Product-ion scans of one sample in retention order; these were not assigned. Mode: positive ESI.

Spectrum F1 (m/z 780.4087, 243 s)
# >20%
780.4087
# 5-20%
762.3981,662.2980,580.2925,480.1920
# <5%
763.3900,680.3085,679.3243,663.3005,634.3051,581.2965,563.2644,554.2528,481.1970,465.2056,464.1946,463.1894,454.1513,445.1793,419.1991,381.1844,363.1729

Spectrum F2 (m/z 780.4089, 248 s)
# >20%
780.4086
# 5-20%
762.3979,662.2977,580.2923,480.1916
# <5%
764.3858,763.3894,680.3088,679.3256,664.3130,663.3008,634.3030,581.2958,563.2648,554.2521,481.1972,465.2052,463.1891,454.1510,447.1953,419.1989,381.1838

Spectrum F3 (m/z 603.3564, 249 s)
# >20%
369.2025,351.1918,300.1709,272.1759,205.1185,201.1235,173.1287
# 5-20%
468.2709,422.2650,402.2433,399.2394,352.1956,333.1812,325.1762,304.1870,301.1746,286.1636,273.1796,268.1545,255.1493,202.1268,120.0445

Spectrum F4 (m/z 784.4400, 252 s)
# >20%
784.4399,766.4294
# 5-20%
767.4312,648.3187,566.3130
# <5%
766.3669,765.3618,749.4041,748.4183,666.3280,633.2905,632.2899,554.2516,467.2219,466.2123,120.0444

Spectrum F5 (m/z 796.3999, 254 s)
# >20%
796.4040,778.4268
# 5-20%
636.2822,554.2770,454.1758,437.1742,414.1577,397.1542,164.0378,130.0500
# <5%
779.4290,660.3187,637.2827,608.2861,596.2611,578.3119,555.2808,421.1786,379.1434,372.1843,284.1263,120.0445

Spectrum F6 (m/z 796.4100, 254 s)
# >20%
796.4021,778.4356,636.2822,554.2782
# 5-20%
779.4358,660.3159,578.3146,454.1770,437.1741,397.1526,379.1428,372.1843,284.1255,164.0377,162.0220,130.0502
# <5%
638.2991,637.2838,555.2792,421.1788,414.1564,399.1169

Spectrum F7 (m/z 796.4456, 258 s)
# >20%
796.4449,778.4310
# 5-20%
779.4350,660.3199,578.3136,164.0379
# <5%
761.4009,760.4191,678.3324,661.3232,636.2823,596.3262,596.2834,513.1879,478.2129,454.1779,397.1530,372.1845,162.0223,130.0500,120.0447

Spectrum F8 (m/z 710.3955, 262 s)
# >20%
710.3957
# 5-20%
692.3849,639.3581,621.3477
# <5%
693.3887,666.3650,640.3616,622.3257,595.3681,511.3111,201.1236,120.0447

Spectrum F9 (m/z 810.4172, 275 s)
# >20%
810.4177
# 5-20%
792.4033,650.2979,568.2927,468.1923,451.1891,397.1541
# <5%
793.4112,774.3982,668.3087,652.3148,651.3005,622.3034,596.2625,579.2346,569.2952,551.2645,469.1974,453.2057,435.1951,414.1563,379.1434

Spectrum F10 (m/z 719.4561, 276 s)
# >20%
450.2967,431.2504,422.3011,404.2912,337.2125,319.2020,217.1186,215.1393,187.1443
# 5-20%
648.3965,468.3072,451.2997,440.3121,432.2859,355.2231,351.2287,338.2155,330.2029,320.2054,254.1753,233.1501,231.1342

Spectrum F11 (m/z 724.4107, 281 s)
# >20%
724.4111
# 5-20%
706.4003,653.3739
# <5%
707.4033,706.3441,692.3837,680.3775,654.3781,637.3455,636.3459,635.3629,609.3866,609.3430,537.2687,525.3246,315.2030,201.1235

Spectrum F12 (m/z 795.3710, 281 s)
# >20%
795.3713,662.2979,580.2919,480.1919
# 5-20%
777.3601,663.3031,634.3027,563.2664,465.2060,463.1896
# <5%
778.3660,680.3077,644.2915,581.2949,481.1979,464.1929,447.1927,312.0165

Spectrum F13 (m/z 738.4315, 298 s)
# >20%
738.4296
# 5-20%
720.4183,706.4001,667.3896
# <5%
721.4186,710.4326,703.3589,694.3960,668.3953,650.3699,649.3796,632.3531,623.4000,621.2874,620.2884,607.3688,593.2980,539.3414,538.2816,454.1509,355.1435,120.0446

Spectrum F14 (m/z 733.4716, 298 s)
# >20%
482.3232,464.3124,431.2508,369.2385,351.2282,333.2176,330.2024,268.1910,233.1499,231.1342,217.1186,215.1395,187.1443
# 5-20%
465.3154,446.3005,445.2657,436.3172,418.3071,352.2311,250.1802,232.1379,169.1336

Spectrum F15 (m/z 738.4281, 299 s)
# >20%
738.4277
# 5-20%
667.3897
# <5%
721.4224,721.3683,720.4175,707.4052,706.3995,695.4037,694.3975,668.3929,650.3606,649.3743,623.4018,620.2857,607.3715,539.3435,538.2842

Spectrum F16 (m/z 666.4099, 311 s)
# >20%
231.1342
# 5-20%
431.2493,418.2697,390.2758,330.2027,319.2017,305.1863,201.1233,187.1444,173.1287
# <5%
595.3318,344.2176,337.2121,232.1372,213.1237,183.1494

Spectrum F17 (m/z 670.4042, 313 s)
# >20%
231.1342,173.1287
# 5-20%
431.2507,422.2652,417.2358,394.2695,330.2026,323.1968,319.2013,232.1379,217.1187,201.1236,187.1443
# <5%
440.2753,341.2069,316.1865,183.1497

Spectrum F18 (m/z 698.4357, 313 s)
# >20%
231.1342
# 5-20%
431.2495,351.2286,333.2174,330.2029,312.1918,250.1802,232.1375,201.1234,173.1285
# <5%
450.2966,422.3016,404.2908,187.1440,186.1127,183.1492,104.0707

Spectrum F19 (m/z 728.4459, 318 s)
# >20%
231.1341,187.1442
# 5-20%
510.2927,445.2660,367.2229,349.2129,344.2183,266.1755,215.1392
# <5%
480.3075,326.2071,232.1381,197.1649

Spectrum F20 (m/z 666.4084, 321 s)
# >20%
231.1341
# 5-20%
595.3317,390.2753,330.2026,319.2017,232.1379,201.1234,187.1442,186.1124,183.1492,173.1285
# <5%
431.2509,337.2125

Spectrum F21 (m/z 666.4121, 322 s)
# >20%
231.1341
# 5-20%
595.3320,390.2755,330.2026,319.2019,201.1234,187.1442,173.1286
# <5%
431.2503,312.1919,305.1862,232.1378,186.1126,183.1493

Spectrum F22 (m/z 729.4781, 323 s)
# >20%
445.2661,431.2504,231.1342
# 5-20%
648.3981,436.2818,418.2708,390.2753,344.2180,330.2025,319.2020,232.1374,215.1394,201.1239,187.1442
# <5%
666.4063,432.2534,326.2071,173.1283

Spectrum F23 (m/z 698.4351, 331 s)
# >20%
231.1342
# 5-20%
450.2959,445.2655,432.2859,404.2912,344.2184,337.2120,326.2075,319.2018,299.1962,232.1379,215.1393,197.1648,187.1443
# <5%
186.1125

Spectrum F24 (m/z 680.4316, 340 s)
# >20%
609.3477,231.1342,187.1443
# 5-20%
610.3513,445.2664,404.2910,344.2184,337.2122,333.2177,319.2021,232.1377,215.1392,186.1127
# <5%
197.1647

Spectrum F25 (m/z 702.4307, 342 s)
# >20%
422.3014,355.2231,337.2125,254.1752,231.1342,217.1185,215.1392,187.1443
# 5-20%
658.3395,614.3146,468.3074,445.2659,431.2502,356.2264,344.2181,338.2165,330.2024,311.1967,272.1857,244.1915,167.0817
# <5%
450.2959

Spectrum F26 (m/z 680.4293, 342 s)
# >20%
609.3475,231.1342,187.1442
# 5-20%
445.2650,404.2913,344.2183,337.2125,319.2021,232.1376,215.1392,197.1649,186.1127
# <5%
610.3517,326.2078,299.1967,102.0914

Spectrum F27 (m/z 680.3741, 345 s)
# >20%
609.3474,231.1341
# 5-20%
662.3727,636.3549,610.3512,565.3584,481.3000,404.2915,333.2175,330.2027,319.2017,232.1375,201.1234,187.1441,186.1125,183.1496,173.1286
# <5%
431.2504,351.2281,285.1810

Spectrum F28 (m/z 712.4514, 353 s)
# >20%
231.1342
# 5-20%
445.2661,431.2509,351.2283,344.2183,333.2178,326.2079,250.1803,215.1393,187.1443
# <5%
409.1628,299.1966,232.1379

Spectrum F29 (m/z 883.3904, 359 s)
# >20%
541.2781,387.2747,369.2640,335.0741,299.2584,261.0373,173.0212
# 5-20%
542.2797,370.2675,300.2624,155.0106,109.0286

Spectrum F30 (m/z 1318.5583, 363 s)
# >20%
868.3665
# 5-20%
869.3680,683.2975

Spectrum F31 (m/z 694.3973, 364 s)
# >20%
694.4004,623.3633,231.1343
# 5-20%
344.2184,333.2175,187.1442
# <5%
676.3898,662.3746,650.3710,624.3664,579.3757,495.3150,445.2670,418.3070,351.2274,299.1974,250.1806,215.1393,186.1125,123.0806

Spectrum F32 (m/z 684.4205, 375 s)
# >20%
231.1342,187.1443
# 5-20%
445.2668,408.2866,344.2185,323.1967,240.1596,232.1378,215.1393
# <5%
341.2073,197.1650,186.1126

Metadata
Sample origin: Streptomyces sp.
Instrument: Q Exactive
Preparation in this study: Strains grown 14 days at 28 C on solid ISP-2 in 96-deep-well plates, extracted with methanol by sonication, dried, redissolved in 50% methanol. Kinetex C18 UHPLC, Q Exactive, positive mode DDA.
Study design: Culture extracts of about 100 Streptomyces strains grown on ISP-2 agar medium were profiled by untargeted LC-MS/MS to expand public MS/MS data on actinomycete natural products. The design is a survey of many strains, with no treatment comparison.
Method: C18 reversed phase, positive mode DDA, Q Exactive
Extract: methanol
Material: culture extract
Time: 14 days
Medium: ISP-2 agar
Study: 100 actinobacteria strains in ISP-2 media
